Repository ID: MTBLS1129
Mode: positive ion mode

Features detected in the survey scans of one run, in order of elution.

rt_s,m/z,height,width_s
348,416.337,1.3e4,3
348,266.638,4.8e4,3
348,516.307,2.4e4,3
348,267.139,1.1e4,4
348,308.615,7.6e3,3
348,578.276,1.5e4,3
348,494.549,1.1e4,2
349,242.282,1.1e4,4
349,440.277,3.0e4,4
350,502.292,3.9e4,7
350,255.193,2.6e4,3
350,482.323,1.7e4,3
350,361.274,1.5e4,3
351,441.280,5.4e3,4
351,372.309,5.4e4,3
351,277.236,8.4e3,3
352,343.245,2.3e4,3
352,321.262,1.3e4,3
352,304.299,1.0e4,3
352,258.278,1.1e4,3
352,511.158,1.6e4,3
352,527.130,1.1e4,3
352,302.214,6.1e3,3
353,478.293,2.3e4,3
353,526.292,5.5e3,3
354,502.292,1.8e4,3
354,568.339,1.8e4,3
354,302.305,8.7e3,3
355,279.647,2.0e4,3
355,542.320,1.0e4,3
355,415.353,2.8e4,3
355,81.521,2.0e4,122
356,544.337,2.8e4,3
356,291.646,6.6e3,3
356,440.276,3.0e4,3
358,260.638,2.4e4,3
358,566.275,8.1e3,3
358,603.293,4.6e4,3
358,659.250,2.6e4,3
358,643.282,2.0e4,3
358,504.306,1.6e4,4
358,621.302,6.5e3,3
358,349.101,5.4e3,3
358,526.292,4.5e4,3
358,330.127,1.1e4,4
359,303.648,4.1e4,3
359,652.292,8.5e3,3
359,302.213,8.1e3,3
360,590.321,3.8e4,3
360,502.292,9.4e4,3
360,500.273,3.0e4,3
360,473.197,2.9e4,3
360,516.241,2.7e4,3
360,258.623,2.4e4,3
360,337.274,1.7e4,3
360,460.281,1.4e4,3
360,478.514,1.3e4,2
360,455.187,8.0e3,3
360,479.187,7.9e3,4
360,524.274,6.1e3,3
360,497.195,5.8e3,3
360,540.239,5.4e3,3
360,398.325,4.3e4,4
361,232.930,8.2e4,1
361,279.094,4.2e4,1
361,218.912,3.5e4,3
361,298.044,2.4e4,2
361,318.878,1.1e4,1
361,231.909,7.6e3,16
361,518.290,6.3e3,2
361,104.106,1.1e5,4
361,520.570,6.9e4,3
361,604.293,5.5e4,3
361,566.319,3.6e4,2
361,291.646,3.5e4,3
361,520.752,2.1e4,2
361,271.660,1.7e4,3
361,621.281,1.4e4,2
361,539.312,1.4e4,2
361,558.291,1.2e4,2
361,628.293,1.0e4,3
361,627.297,8.2e3,3
361,588.313,7.1e3,3
361,551.312,5.7e3,2
362,459.355,2.5e4,3
362,321.624,2.2e4,3
362,313.634,8.6e3,3
362,325.322,9.0e3,3
362,457.400,1.9e4,3
363,436.282,2.6e4,4
364,530.288,7.7e3,4
365,300.289,7.8e3,3
365,472.342,2.5e4,3
365,370.354,1.4e4,78
366,616.344,1.1e4,3
367,466.292,2.3e4,3
367,424.283,6.0e4,2
368,235.169,3.0e4,3
368,330.336,1.1e4,3
368,508.338,5.1e4,3
